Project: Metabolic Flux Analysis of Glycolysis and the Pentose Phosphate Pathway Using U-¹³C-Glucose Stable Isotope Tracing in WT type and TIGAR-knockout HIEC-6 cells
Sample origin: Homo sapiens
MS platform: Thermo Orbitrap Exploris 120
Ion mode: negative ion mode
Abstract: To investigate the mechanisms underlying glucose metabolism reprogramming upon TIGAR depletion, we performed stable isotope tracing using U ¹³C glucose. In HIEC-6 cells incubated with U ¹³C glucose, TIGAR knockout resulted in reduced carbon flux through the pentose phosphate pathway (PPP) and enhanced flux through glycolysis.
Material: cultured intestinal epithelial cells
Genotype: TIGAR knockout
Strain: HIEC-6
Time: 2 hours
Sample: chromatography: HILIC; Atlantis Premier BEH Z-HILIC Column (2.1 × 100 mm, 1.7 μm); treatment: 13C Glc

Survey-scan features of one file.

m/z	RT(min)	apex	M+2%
111.0200	5.57	4.3e5	-
661.9940	5.57	4.1e5	-
194.9004	5.57	4.0e5	-
99.9257	5.57	3.7e5	-
159.9392	5.57	2.8e5	-
710.0602	5.57	2.5e5	-
636.0829	5.57	2.5e5	-
358.9476	5.57	2.3e5	-
634.0344	5.57	2.2e5	-
644.0306	5.57	2.1e5	-
633.0728	5.57	1.9e5	-
712.0196	5.57	1.9e5	-
78.9590	5.57	1.9e6	-
172.0008	5.57	1.9e6	-
269.9317	5.57	1.5e6	10
345.0089	5.57	1.0e6	-
197.8950	5.57	9.7e5	-
222.9016	5.57	9.1e5	-
270.9228	5.57	7.6e5	-
197.9027	5.57	7.4e5	-
268.9160	5.57	7.2e5	-
634.0762	5.57	6.6e5	-
302.5335	5.57	5.9e5	-
235.9050	5.57	5.9e5	-
253.9155	5.57	5.7e5	-
801.0644	5.57	4.7e5	-
164.9050	5.57	4.3e5	-
619.1176	5.57	3.4e5	-
289.9367	5.57	3.1e5	-
494.0470	5.57	3.0e5	-
823.0465	5.57	2.6e5	-
178.9055	5.57	2.4e5	-
198.8932	5.57	2.1e5	-
316.7791	5.57	2.0e5	-
214.8593	5.58	1.3e6	-
202.0788	5.58	1.0e6	-
203.0866	5.58	8.6e5	-
201.0710	5.58	5.2e5	16
114.9493	5.58	4.1e5	-
235.9789	5.58	2.3e5	-
259.0225	5.58	2.1e5	-
563.0687	5.58	2.0e5	-
284.9196	5.58	1.9e5	-
117.9287	5.59	1.2e6	-
191.9838	5.59	7.2e5	-
272.8832	5.59	1.6e6	-
132.9002	5.59	3.5e5	-
273.8831	5.59	3.0e5	-
190.9860	5.59	2.7e5	-
117.9287	5.60	1.5e6	-
192.9114	5.60	1.1e6	-
300.0490	5.60	1.8e5	-
176.8953	5.60	8.7e5	-
192.9116	5.61	9.2e5	-
481.9828	5.62	2.1e5	-
191.9839	5.62	7.1e5	-
201.0255	5.62	4.0e5	-
317.9768	5.62	2.0e5	-
117.9287	5.63	1.5e6	-
211.9292	5.63	2.1e5	-
174.0408	5.63	1.8e5	-
176.8953	5.64	8.9e5	-
99.9257	5.64	3.2e5	-
136.8917	5.64	1.9e6	-
236.9713	5.64	1.4e6	-
132.9002	5.64	2.9e5	-
147.0299	5.65	2.4e5	-
214.8594	5.65	1.9e6	-
333.9541	5.65	1.3e6	-
271.9262	5.65	1.2e6	-
218.8520	5.65	9.6e5	-
199.8510	5.65	8.8e5	-
180.8421	5.65	2.2e5	-
215.8595	5.65	1.9e5	-
298.8188	5.66	1.2e6	-
198.9175	5.66	1.0e6	-
426.0129	5.66	2.5e5	-
234.0287	5.66	2.4e5	-
588.7609	5.66	2.1e5	-
336.0693	5.66	2.0e5	-
554.8234	5.66	2.0e5	-
456.8464	5.66	1.8e5	-
213.9083	5.66	8.0e5	-
469.8000	5.66	7.3e5	-
567.7768	5.66	5.6e5	-
318.8769	5.66	3.6e5	-
664.7558	5.66	2.6e5	-
172.0009	5.66	2.6e5	-
349.8409	5.67	1.4e6	-
330.8327	5.67	3.2e5	-
180.8886	5.67	3.2e5	-
196.8887	5.67	9.1e5	-
586.8542	5.67	6.4e5	-
331.8304	5.67	4.4e5	-
251.8641	5.67	3.3e5	-
521.9833	5.67	2.5e5	-
233.8536	5.67	2.1e5	-
252.8617	5.67	2.0e5	-
160.9297	5.68	3.9e5	-
610.7995	5.68	3.7e5	-
554.7789	5.68	2.8e5	-
300.0493	5.68	1.7e5	-
436.8278	5.68	1.8e6	-
446.8200	5.68	1.6e6	-
390.9003	5.68	1.6e6	-
488.8772	5.68	9.4e5	-
416.8426	5.68	6.3e5	-
318.9198	5.68	3.8e5	-
259.8585	5.68	2.8e5	-
782.8081	5.68	2.7e5	-
429.8071	5.68	2.4e5	-
434.8642	5.68	7.5e5	-
296.8948	5.68	5.8e5	-
202.9324	5.68	5.5e5	-
350.8385	5.68	5.5e5	-
684.8308	5.68	3.2e5	-
556.7865	5.68	3.1e5	-
706.8126	5.68	2.8e5	-
618.7859	5.68	2.1e5	-
220.9313	5.68	2.1e5	-
267.9621	5.68	2.0e5	-
398.8861	5.69	1.1e6	-
412.8823	5.69	9.1e5	-
416.8503	5.69	7.9e5	-
326.9984	5.69	5.2e5	-
397.8898	5.69	4.2e5	-
412.8697	5.69	3.6e5	-
732.7219	5.69	3.2e5	-
466.9314	5.69	3.1e5	-
232.9024	5.69	2.9e5	-
544.7970	5.69	2.8e5	-
634.7451	5.69	2.2e5	-
606.8885	5.69	2.0e5	-
280.9467	5.69	1.7e5	-
348.8431	5.69	1.2e6	-
258.8506	5.69	8.0e5	-
196.9507	5.69	7.7e5	-
260.9391	5.69	4.6e5	-
534.8047	5.69	4.1e5	-
652.7560	5.69	2.5e5	-
120.0316	5.69	2.5e5	-
178.9727	5.69	2.1e5	-
654.7638	5.70	2.0e5	-
458.8100	5.70	1.8e5	-
415.8452	5.70	8.6e5	-
203.0822	5.70	6.0e5	-
196.8863	5.70	4.0e5	-
330.8794	5.70	3.3e5	-
197.8988	5.70	3.0e5	-
510.8591	5.70	2.8e5	-
474.8127	5.70	2.7e5	-
608.8359	5.71	2.5e5	-
667.7175	5.71	2.3e5	-
804.7899	5.71	2.1e5	-
666.7192	5.71	1.7e5	-
176.8899	5.71	1.2e6	-
254.9133	5.71	1.0e6	-
298.8585	5.71	5.6e5	-
374.9110	5.71	3.8e5	-
338.9887	5.71	3.3e5	-
188.9533	5.71	2.9e5	-
762.7325	5.71	2.2e5	-
470.7973	5.71	1.9e5	-
174.9470	5.72	6.5e5	-
630.8179	5.72	2.9e5	-
237.9024	5.72	1.9e5	-
532.8411	5.72	5.8e5	-
448.8154	5.72	5.7e5	-
341.9988	5.72	4.3e5	-
168.9206	5.72	3.5e5	-
347.0132	5.72	3.0e5	-
606.8962	5.72	2.0e5	-
234.0287	5.73	8.2e5	-
180.8827	5.73	5.9e5	-
344.0056	5.73	5.2e5	-
212.9105	5.73	3.7e5	-
232.0130	5.73	4.3e5	-
250.8662	5.73	3.6e5	-
229.0119	5.73	2.0e5	-
535.0372	5.73	8.4e5	-
138.9713	5.73	2.7e5	-
134.8946	5.74	7.6e5	-
152.9864	5.74	4.1e5	-
198.9179	5.74	1.6e6	-
199.8992	5.74	3.7e5	-
265.1479	5.74	3.4e5	-
169.9852	5.74	3.2e5	-
198.9833	5.74	2.1e5	-
214.9060	5.74	1.8e5	-
322.0447	5.75	2.2e5	-
236.9768	5.75	1.9e5	-
613.1400	5.75	1.6e6	10
388.0651	5.75	9.1e5	-
336.8875	5.75	8.3e5	-
342.9933	5.75	8.3e5	-
391.0752	5.75	4.1e5	-
290.0882	5.75	3.8e5	-
293.0984	5.75	1.9e5	-
588.7608	5.75	1.8e5	-
378.8750	5.75	1.7e5	-
